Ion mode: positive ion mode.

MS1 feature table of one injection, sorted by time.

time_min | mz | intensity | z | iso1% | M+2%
16.68 | 505.444 | 1.4e2 | - | - | -
16.68 | 633.591 | 1.2e2 | - | - | -
16.68 | 503.425 | 1.2e2 | - | - | -
16.68 | 690.661 | 1.2e2 | - | - | -
16.68 | 423.353 | 1.1e2 | - | - | -
16.68 | 422.364 | 8.5e1 | - | - | -
16.68 | 555.566 | 7.4e1 | - | - | -
16.68 | 403.301 | 5.8e1 | - | - | -
16.68 | 382.339 | 5.7e1 | - | - | -
16.68 | 782.662 | 4.6e1 | - | - | -
16.69 | 525.504 | 1.5e2 | - | - | -
16.69 | 556.572 | 6.3e1 | - | - | -
16.69 | 365.292 | 4.6e1 | - | - | -
16.70 | 551.519 | 1.6e2 | - | - | -
16.70 | 495.453 | 1.4e2 | - | - | -
16.70 | 626.553 | 1.4e2 | - | - | -
16.70 | 478.428 | 1.4e2 | - | - | -
16.70 | 424.369 | 1.3e2 | - | - | -
16.70 | 473.372 | 1.1e2 | - | - | -
16.70 | 631.588 | 9.8e1 | - | - | -
16.70 | 443.343 | 8.7e1 | - | - | -
16.70 | 184.991 | 3.5e1 | - | - | -
16.71 | 445.325 | 1.5e2 | - | - | -
16.71 | 449.376 | 1.3e2 | - | - | -
16.71 | 671.578 | 9.3e1 | - | - | -
16.71 | 583.484 | 7.2e1 | - | - | -
16.71 | 354.294 | 6.5e1 | - | - | -
16.71 | 661.643 | 6.2e1 | - | - | -
16.71 | 760.580 | 4.9e1 | - | - | -
16.71 | 511.381 | 4.7e1 | - | - | -
16.71 | 500.512 | 4.6e1 | - | - | -
16.71 | 358.264 | 3.5e1 | - | - | -
16.72 | 615.521 | 1.6e2 | - | - | -
16.72 | 628.562 | 1.5e2 | - | - | -
16.72 | 511.497 | 1.3e2 | - | - | -
16.72 | 530.458 | 1.2e2 | - | - | -
16.72 | 369.320 | 6.5e1 | - | - | -
16.72 | 786.605 | 4.5e1 | - | - | -
16.73 | 447.356 | 1.5e2 | - | - | -
16.73 | 454.371 | 1.4e2 | - | - | -
16.73 | 571.468 | 1.4e2 | - | - | -
16.73 | 596.497 | 9.3e1 | - | - | -
16.73 | 687.625 | 6.4e1 | - | - | -
16.73 | 413.381 | 3.9e1 | - | - | -
16.73 | 418.341 | 3.7e1 | - | - | -
16.73 | 587.500 | 1.6e2 | - | - | -
16.73 | 678.679 | 1.0e2 | - | - | -
16.73 | 692.685 | 1.0e2 | - | - | -
16.73 | 696.623 | 8.1e1 | - | - | -
16.73 | 407.337 | 6.6e1 | - | - | -
16.73 | 419.337 | 6.3e1 | - | - | -
16.73 | 368.316 | 5.7e1 | - | - | -
16.74 | 702.667 | 8.1e1 | - | - | -
16.74 | 377.303 | 7.9e1 | - | - | -
16.74 | 460.383 | 7.5e1 | - | - | -
16.74 | 663.649 | 7.0e1 | - | - | -
16.74 | 621.424 | 5.2e1 | - | - | -
16.74 | 291.256 | 5.0e1 | - | - | -
16.74 | 752.665 | 4.0e1 | - | - | -
16.75 | 579.561 | 1.6e2 | - | - | -
16.75 | 557.454 | 1.3e2 | - | - | -
16.75 | 516.441 | 1.3e2 | - | - | -
16.75 | 467.423 | 1.1e2 | - | - | -
16.75 | 499.398 | 1.0e2 | - | - | -
16.75 | 641.542 | 9.6e1 | - | - | -
16.75 | 726.615 | 9.2e1 | - | - | -
16.75 | 497.476 | 9.1e1 | - | - | -
16.75 | 702.677 | 6.6e1 | - | - | -
16.75 | 547.394 | 5.5e1 | - | - | -
16.75 | 398.370 | 4.3e1 | - | - | -
16.76 | 547.489 | 1.4e2 | - | - | -
16.76 | 654.595 | 1.1e2 | - | - | -
16.76 | 483.460 | 8.6e1 | - | - | -
16.76 | 527.536 | 6.1e1 | - | - | -
16.76 | 745.575 | 5.8e1 | - | - | -
16.77 | 700.560 | 1.3e2 | - | - | -
16.77 | 652.663 | 1.1e2 | - | - | -
16.77 | 380.329 | 7.8e1 | - | - | -
16.77 | 541.546 | 7.7e1 | - | - | -
16.77 | 749.560 | 7.4e1 | - | - | -
16.77 | 741.635 | 6.5e1 | - | - | -
16.77 | 665.666 | 6.5e1 | - | - | -
16.78 | 619.583 | 1.6e2 | - | - | -
16.78 | 542.439 | 1.4e2 | - | - | -
16.78 | 544.479 | 1.3e2 | - | - | -
16.78 | 658.627 | 1.0e2 | - | - | -
16.78 | 446.352 | 9.3e1 | - | - | -
16.78 | 600.450 | 7.6e1 | - | - | -
16.78 | 772.597 | 6.7e1 | - | - | -
16.78 | 354.290 | 6.7e1 | - | - | -
16.78 | 616.452 | 6.6e1 | - | - | -
16.78 | 611.625 | 6.3e1 | - | - | -
16.78 | 428.410 | 4.9e1 | - | - | -
16.79 | 601.513 | 1.6e2 | - | - | -
16.79 | 650.644 | 1.6e2 | - | - | -
16.79 | 521.480 | 1.5e2 | - | - | -
16.79 | 559.476 | 1.4e2 | - | - | -
16.79 | 657.544 | 1.4e2 | - | - | -
16.79 | 599.511 | 1.3e2 | - | - | -
16.79 | 617.569 | 1.1e2 | - | - | -
